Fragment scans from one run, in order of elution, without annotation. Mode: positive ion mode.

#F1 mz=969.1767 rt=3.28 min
290.983 23
306.066 27
311.081 186
312.082 67
313.079 67
333.062 164
335.068 37
349.029 70
355.046 494
367.035 130
370.025 38
371.033 25
376.040 21
385.050 626
386.055 55
403.059 37
515.067 21
621.391 23
643.135 24
658.962 25
659.102 999
659.281 24
660.040 39
660.106 312
661.109 68
663.141 81
664.165 49
665.112 45
682.094 21
788.067 28

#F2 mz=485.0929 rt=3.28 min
80.046 30
100.985 42
136.038 52
154.060 46
156.011 210
156.075 144
157.076 56
175.968 40
230.088 35
231.997 95
245.105 100
249.003 30
251.038 32
297.259 33
311.042 41
311.083 999
312.085 136
313.065 56
330.057 149
338.007 30
341.015 39
351.007 43
351.046 39
352.013 31
355.057 33
367.037 236
369.014 74
370.025 35
384.923 31
385.046 712
386.012 52
386.048 97
403.055 49
405.008 33
408.039 31
427.067 35

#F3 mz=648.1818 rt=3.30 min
333.063 717
334.067 133
335.061 103
337.105 999
338.107 157

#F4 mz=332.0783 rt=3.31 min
105.033 82
149.010 21
149.059 999
150.062 160
197.915 27
269.010 29
313.067 27
330.050 31
332.074 61

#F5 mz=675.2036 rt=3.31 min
243.099 23
271.021 22
311.080 41
319.091 20
333.060 106
334.046 21
337.103 418
338.116 58
339.921 22
346.885 21
363.718 25
363.803 31
365.055 37
365.134 999
366.083 20
366.137 195
384.990 20
385.916 26
390.945 20
467.029 25
512.990 20
548.479 20
591.006 25
610.649 25
632.044 29
632.600 28
671.017 20

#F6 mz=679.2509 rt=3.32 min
337.105 377
338.106 123
365.025 25
365.137 999
366.080 26
366.139 268
368.117 42

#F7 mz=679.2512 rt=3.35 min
333.056 26
337.106 539
338.108 137
365.137 999
366.088 26
366.142 226
367.143 32
368.117 23
466.069 22

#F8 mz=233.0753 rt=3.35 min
105.033 214
122.915 61
136.009 50
160.989 44
163.070 50
167.142 81
173.084 38
179.009 63
179.037 67
189.014 48
197.010 127
198.021 50
211.942 34
212.982 46
215.020 111
216.027 42
221.067 44
233.078 999

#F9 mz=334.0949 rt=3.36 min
93.999 27
105.033 38
149.059 999
150.063 144
151.058 27
166.864 22
178.998 20
190.958 21
197.012 39
208.015 24
213.974 21
215.034 28
215.060 22
233.031 21
245.082 30
273.124 32
277.080 30
282.918 32
289.974 20
311.809 23
320.998 25
332.100 21
334.096 187

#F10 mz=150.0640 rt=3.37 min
88.003 88
105.034 999
106.033 52
146.962 71
150.064 785

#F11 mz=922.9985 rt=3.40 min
155.988 67
175.993 92
229.923 157
238.959 69
245.940 114
246.926 128
247.931 112
248.916 103
250.910 188
268.921 121
298.915 69
317.939 137
321.928 347
339.946 101
340.914 121
348.984 69
362.929 132
367.919 78
391.083 74
431.949 76
433.944 132
472.948 72
543.960 128
545.957 157
563.967 159
565.961 294
566.957 143
657.979 81
675.981 119
677.905 76
677.978 589
678.962 168
731.103 81
789.994 999
791.004 141
920.118 72

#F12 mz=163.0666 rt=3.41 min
104.996 87
105.033 999
126.040 132
127.994 132
137.091 124
151.068 140
160.075 144
161.013 66

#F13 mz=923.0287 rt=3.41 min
164.961 40
179.004 36
232.928 40
238.956 50
245.933 99
247.010 44
247.933 119
249.932 44
250.910 49
267.993 36
277.959 34
319.928 81
321.926 101
337.100 34
432.927 40
433.938 66
434.942 38
453.950 124
470.977 36
523.958 77
545.948 63
563.967 41
565.961 193
566.959 54
590.345 34
635.964 46
657.973 39
677.977 348
678.976 72
710.913 40
747.090 34
754.664 43
789.988 592
791.003 90
808.003 49
923.015 999

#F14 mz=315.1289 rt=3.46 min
105.034 104
149.060 999
150.063 114

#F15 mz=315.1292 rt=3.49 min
105.034 103
149.059 999
150.063 121

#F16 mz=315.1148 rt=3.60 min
105.034 130
149.059 999
150.064 125

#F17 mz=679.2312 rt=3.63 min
311.238 22
337.105 490
338.110 95
365.137 999
366.142 183
367.135 45
373.069 20

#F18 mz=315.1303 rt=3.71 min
105.032 120
149.059 999
150.063 152

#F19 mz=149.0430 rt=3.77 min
105.034 999
129.954 63
136.931 77

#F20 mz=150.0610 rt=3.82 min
105.013 90
105.033 999
106.037 65
107.041 84
107.082 53
146.030 79
148.135 51
150.062 455

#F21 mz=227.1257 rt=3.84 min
105.033 353
134.961 68
136.932 83
142.966 59
149.062 56
150.985 68
161.968 83
163.002 47
163.109 56
165.986 68
169.090 86
177.002 62
178.999 47
184.952 56
186.960 107
196.783 116
197.020 65
209.147 74
211.091 53
216.061 125
227.123 999

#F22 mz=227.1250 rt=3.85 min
105.016 40
105.034 193
109.101 31
117.979 43
125.989 47
133.109 56
149.060 64
152.035 47
157.059 54
163.945 49
167.029 38
170.012 36
183.171 47
201.183 45
204.017 45
204.953 31
206.118 35
206.937 36
208.138 35
209.156 47
209.185 30
223.064 75
227.124 999

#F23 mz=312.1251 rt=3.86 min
105.034 80
149.059 999
170.062 39
170.084 29
175.063 35
182.101 41
184.078 62
198.053 36
205.013 54
211.101 27
212.071 112
212.110 33
224.073 45
238.088 32
240.101 147
241.112 36
246.960 30
255.953 39
264.992 26
279.034 41
284.102 94
285.092 54
287.125 36
304.919 39
312.125 381

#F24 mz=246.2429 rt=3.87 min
89.061 49
100.045 62
106.079 59
136.928 57
145.014 49
152.992 92
187.112 65
205.943 97
223.069 95
228.231 132
246.245 999

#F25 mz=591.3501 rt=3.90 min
117.070 26
129.071 23
178.072 24
179.084 41
191.086 54
218.117 22
233.134 159
234.135 68
278.190 999
279.193 218

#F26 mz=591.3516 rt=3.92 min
117.069 30
191.087 56
205.101 27
233.133 126
234.134 25
278.190 999
279.194 167
280.199 42

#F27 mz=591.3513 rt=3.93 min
117.070 42
191.087 42
205.105 42
218.111 39
233.135 153
234.135 38
278.190 999
279.193 236
337.108 23

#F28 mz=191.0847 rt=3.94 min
101.054 49
136.041 85
137.010 52
165.067 140
168.005 99
173.097 49
179.037 96
189.081 77
191.087 999

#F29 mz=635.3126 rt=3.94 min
116.057 26
129.059 24
141.068 30
149.052 30
178.081 22
190.076 41
195.010 21
197.011 40
211.027 44
211.080 22
212.072 36
218.119 30
233.133 40
234.134 35
240.109 29
278.115 21
278.149 36
278.190 999
279.192 187
312.123 229
313.126 85
337.097 24
337.181 21
341.245 22
356.116 21
366.036 27
378.998 22
473.884 24
491.020 28
506.838 21
521.402 25
535.923 29
562.671 23
597.962 28
613.038 22
633.029 43

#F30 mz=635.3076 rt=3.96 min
164.928 56
179.001 43
184.077 43
191.091 67
194.101 43
197.006 43
233.135 112
234.132 63
247.035 47
251.945 45
278.191 999
279.192 141
280.190 52
284.093 48
303.025 52
312.124 173
313.129 43
337.071 50
337.103 86
361.030 45
399.067 52
402.809 47
414.798 41
423.095 43
511.261 76
530.011 54
531.097 69
548.068 47
550.661 76
569.042 60
585.906 45
589.433 48
590.975 45
632.940 47
633.307 45
633.611 93

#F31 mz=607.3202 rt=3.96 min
105.031 36
117.069 59
178.078 76
180.086 64
192.870 40
203.085 48
209.023 45
217.104 41
218.045 41
219.109 36
228.908 45
233.134 304
246.990 41
259.240 62
278.127 45
278.190 999
279.194 136
283.027 50
333.162 67
337.105 79
352.957 47
357.058 88
365.145 40
399.074 60
399.491 53
416.844 67
429.022 64
453.088 41
469.066 48
513.881 45
519.559 45
524.118 36
542.856 36
550.152 36
564.979 40
585.871 36

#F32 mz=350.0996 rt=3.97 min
105.032 44
149.059 33
150.058 30
151.101 31
179.002 26
196.994 24
220.015 41
242.923 31
262.085 48
265.145 41
274.892 30
279.029 43
295.988 37
316.100 24
323.067 43
327.170 29
330.407 31
331.213 34
348.111 73
350.100 999

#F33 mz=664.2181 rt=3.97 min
149.014 50
175.046 45
179.001 45
189.003 73
200.955 37
243.052 75
270.111 47
275.043 75
277.096 39
292.889 65
337.048 73
337.103 467
338.105 112
347.039 43
350.101 999
351.089 108
351.114 97
352.108 209
353.123 101
379.094 45
412.882 41
427.016 45
439.888 39
443.776 39
451.040 52
491.528 52
503.448 50
512.996 43
560.728 52
594.014 62
611.002 77
613.830 47
624.014 80
630.613 41
630.973 62
656.487 77

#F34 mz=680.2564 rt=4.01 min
184.121 21
264.923 24
287.929 22
337.104 689
338.108 135
365.137 999
366.137 233
367.144 21
407.428 21
490.987 21
494.124 22
506.904 22
512.953 22
528.992 21
613.010 24
660.340 22
676.022 24

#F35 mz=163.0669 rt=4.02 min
91.055 143
105.033 999
127.981 108
140.018 188
160.068 160

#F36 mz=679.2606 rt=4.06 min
125.003 27
136.929 27
138.931 28
174.055 22
174.108 25
244.094 37
280.032 21
295.949 27
336.897 21
337.105 628
338.108 77
350.989 38
365.137 999
366.137 243
367.147 22
385.801 29
396.760 23
439.111 24
445.046 20
445.960 25
479.039 29
492.737 21
566.986 25
591.945 28
614.940 20
665.415 48

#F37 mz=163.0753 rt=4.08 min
92.011 103
99.043 87
105.035 744
113.968 75
118.987 68
122.018 72
135.991 81
137.058 93
138.023 96
144.990 56
149.064 90
163.077 999

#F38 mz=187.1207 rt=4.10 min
85.103 55
111.050 67
119.974 99
120.015 39
120.980 65
121.971 48
130.062 39
142.966 60
149.011 62
163.115 125
175.011 65
180.959 37
187.121 999

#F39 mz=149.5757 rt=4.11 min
91.054 86
105.034 999
118.036 68
127.041 83
132.003 62

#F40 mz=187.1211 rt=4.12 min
119.975 85
121.976 82
123.024 70
124.953 64
126.053 67
129.064 125
139.008 106
143.996 67
145.957 121
146.955 55
149.012 100
153.048 61
163.003 67
163.027 79
163.122 125
163.963 91
181.939 70
187.120 999

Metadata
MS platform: maXis
Run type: pooled QC
Project: Danone fermentation study
Accession: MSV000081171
